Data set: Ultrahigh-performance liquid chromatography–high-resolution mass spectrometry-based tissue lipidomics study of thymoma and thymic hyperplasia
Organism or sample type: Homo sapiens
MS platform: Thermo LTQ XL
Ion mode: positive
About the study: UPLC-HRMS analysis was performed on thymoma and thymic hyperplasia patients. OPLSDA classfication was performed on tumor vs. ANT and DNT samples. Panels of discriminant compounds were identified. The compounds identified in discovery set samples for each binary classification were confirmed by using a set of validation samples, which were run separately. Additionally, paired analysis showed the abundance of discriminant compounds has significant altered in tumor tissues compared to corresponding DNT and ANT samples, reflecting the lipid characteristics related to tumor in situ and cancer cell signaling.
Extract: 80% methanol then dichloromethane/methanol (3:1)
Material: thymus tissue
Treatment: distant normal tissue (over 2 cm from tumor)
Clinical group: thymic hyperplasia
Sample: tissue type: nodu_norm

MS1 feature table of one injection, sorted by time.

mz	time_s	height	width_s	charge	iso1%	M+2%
788.648	657	1.1e4	16	1	40	-
339.334	657	5.1e3	26	-	-	-
788.597	658	1.2e4	10	1	45	-
592.565	659	2.2e4	13	1	41	-
200.004	659	7.6e3	15	-	-	-
393.291	659	3.7e3	6	-	-	-
630.417	659	3.4e3	23	-	-	-
338.332	660	1.2e4	4	-	-	-
429.501	660	4.9e3	4	-	-	-
966.372	660	3.7e3	4	-	-	-
745.594	660	3.3e3	23	-	-	-
413.785	661	3.4e3	18	-	-	-
385.340	662	6.0e3	33	-	-	-
788.577	662	5.6e3	20	-	-	-
130.122	662	4.0e3	38	-	-	-
429.368	663	4.8e3	92	-	-	-
238.095	665	4.4e3	20	-	-	-
200.006	666	7.1e3	14	-	-	-
800.016	666	4.9e3	28	-	-	-
384.327	667	7.4e3	27	-	-	-
384.364	667	7.0e3	12	-	-	-
158.118	667	3.3e3	7	-	-	-
384.323	668	5.5e3	9	-	-	-
966.395	669	3.4e3	11	-	-	-
871.072	670	3.4e3	7	-	-	-
644.596	671	6.1e3	13	-	-	-
338.327	671	5.5e3	25	-	-	-
212.149	671	4.7e3	29	-	-	-
429.422	671	4.2e3	17	-	-	-
161.071	672	6.0e3	14	-	-	-
598.575	672	3.9e3	66	-	-	-
384.336	673	1.4e4	26	-	-	-
548.407	673	3.5e3	20	-	-	-
814.630	674	2.2e4	35	-	-	-
200.008	674	6.7e3	13	-	-	-
662.571	674	5.8e3	16	1	51	-
863.852	674	4.7e3	12	-	-	-
180.081	674	4.5e3	39	-	-	-
779.577	674	4.3e3	21	-	-	-
116.143	676	5.2e4	568	-	-	-
